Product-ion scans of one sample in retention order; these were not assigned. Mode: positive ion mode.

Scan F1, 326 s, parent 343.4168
"Ion m/z","I(rel)"
"151.1329","97"
"195.0720","79"
"223.9675","42"
"281.0963","53"
"282.1571","66"
"283.1552","42"
"296.8988","46"
"307.1792","38"
"309.1376","54"
"311.1906","33"
"312.0154","70"
"320.1034","49"
"324.0242","79"
"324.2937","65"
"325.0272","100"
"325.2806","58"
"326.1580","86"
"327.9815","31"

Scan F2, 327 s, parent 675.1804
"Ion m/z","I(rel)"
"284.1415","24"
"300.0305","29"
"302.0883","19"
"328.0329","31"
"343.0059","46"
"345.9771","100"
"346.9851","18"
"427.1053","21"
"489.0259","37"
"542.8822","14"
"599.2134","19"
"609.0822","33"
"627.0412","37"
"628.0336","14"
"638.1015","16"
"656.1370","21"
"656.9988","28"
"658.1549","16"

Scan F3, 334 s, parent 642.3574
"Ion m/z","I(rel)"
"503.9966","25"
"518.9689","26"
"527.9880","15"
"532.0187","48"
"532.9752","14"
"554.9705","21"
"570.0104","19"
"571.0026","96"
"571.9964","34"
"577.9867","17"
"587.9167","20"
"588.9628","19"
"604.9730","13"
"605.9708","56"
"606.9656","71"
"607.9690","16"
"623.9767","100"
"624.9561","42"

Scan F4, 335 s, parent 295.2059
"Ion m/z","I(rel)"
"151.0242","9"
"231.0643","3"
"259.0420","100"
"260.0251","10"
"277.0502","47"
"278.0909","4"

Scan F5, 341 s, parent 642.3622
"Ion m/z","I(rel)"
"309.8032","16"
"321.1024","25"
"347.0845","22"
"459.9222","15"
"461.0695","14"
"515.9501","16"
"531.9923","31"
"570.9609","25"
"577.8843","24"
"579.9467","18"
"588.0367","16"
"605.0670","15"
"606.0585","43"
"606.8770","28"
"623.1020","100"
"624.0457","77"
"624.9975","53"
"626.1034","14"

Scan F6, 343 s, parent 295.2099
"Ion m/z","I(rel)"
"101.0969","18"
"102.1343","2"
"150.9757","10"
"177.0159","2"
"217.0463","5"
"231.0308","4"
"233.1985","2"
"259.0332","100"
"259.9974","5"
"275.0751","3"
"276.0463","4"
"277.0654","59"
"278.0292","5"

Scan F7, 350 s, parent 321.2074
"Ion m/z","I(rel)"
"151.0238","40"
"165.0054","8"
"191.0320","6"
"207.0288","98"
"208.0332","9"
"227.0179","5"
"229.0093","3"
"231.0784","6"
"242.9888","9"
"257.0457","6"
"260.9969","4"
"270.9958","38"
"272.0010","10"
"275.0534","8"
"285.0213","10"
"288.9914","100"
"289.9926","14"
"302.9659","10"

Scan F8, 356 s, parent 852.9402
"Ion m/z","I(rel)"
"380.3591","3"
"398.2895","20"
"399.3214","5"
"560.3071","4"
"706.3821","100"
"707.3585","41"
"708.3500","7"

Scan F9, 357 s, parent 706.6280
"Ion m/z","I(rel)"
"380.2490","10"
"398.2851","61"
"399.3327","14"
"400.3082","4"
"489.0755","3"
"560.2955","100"
"561.3182","40"
"562.3252","8"
"657.0829","6"
"657.7762","2"

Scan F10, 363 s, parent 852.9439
"Ion m/z","I(rel)"
"366.3464","2"
"380.3255","4"
"398.2943","25"
"399.3395","7"
"560.3436","4"
"561.2914","4"
"706.4090","100"
"707.3520","49"
"708.4095","13"

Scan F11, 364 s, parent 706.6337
"Ion m/z","I(rel)"
"366.3113","3"
"380.3532","10"
"398.2752","56"
"399.2631","8"
"400.3564","6"
"437.0020","3"
"488.9535","3"
"560.2894","100"
"561.3173","33"
"562.2347","5"
"589.9022","3"
"619.9594","3"
"656.9578","9"
"658.0594","4"
"669.3721","3"
"686.8152","3"
"687.2015","3"
"688.9953","4"

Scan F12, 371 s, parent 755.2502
"Ion m/z","I(rel)"
"268.0428","10"
"300.0717","34"
"312.1040","10"
"328.0696","17"
"397.0623","21"
"415.0467","55"
"416.0826","10"
"427.0896","11"
"445.0605","39"
"463.0148","61"
"464.0209","18"
"489.0342","38"
"639.0247","11"
"657.0529","100"
"658.0402","25"
"676.0604","18"
"706.9636","60"
"708.0148","14"

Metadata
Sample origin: Fungi
Mass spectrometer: amaZon X
Preparation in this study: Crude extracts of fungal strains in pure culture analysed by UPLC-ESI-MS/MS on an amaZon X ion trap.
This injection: setting: root endosphere isolate; material: crude extract of pure fungal culture; method: UPLC-ESI-MS/MS, amaZon X
Project: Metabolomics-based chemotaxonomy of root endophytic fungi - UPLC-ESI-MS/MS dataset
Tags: Endophytes, Fungi
MassIVE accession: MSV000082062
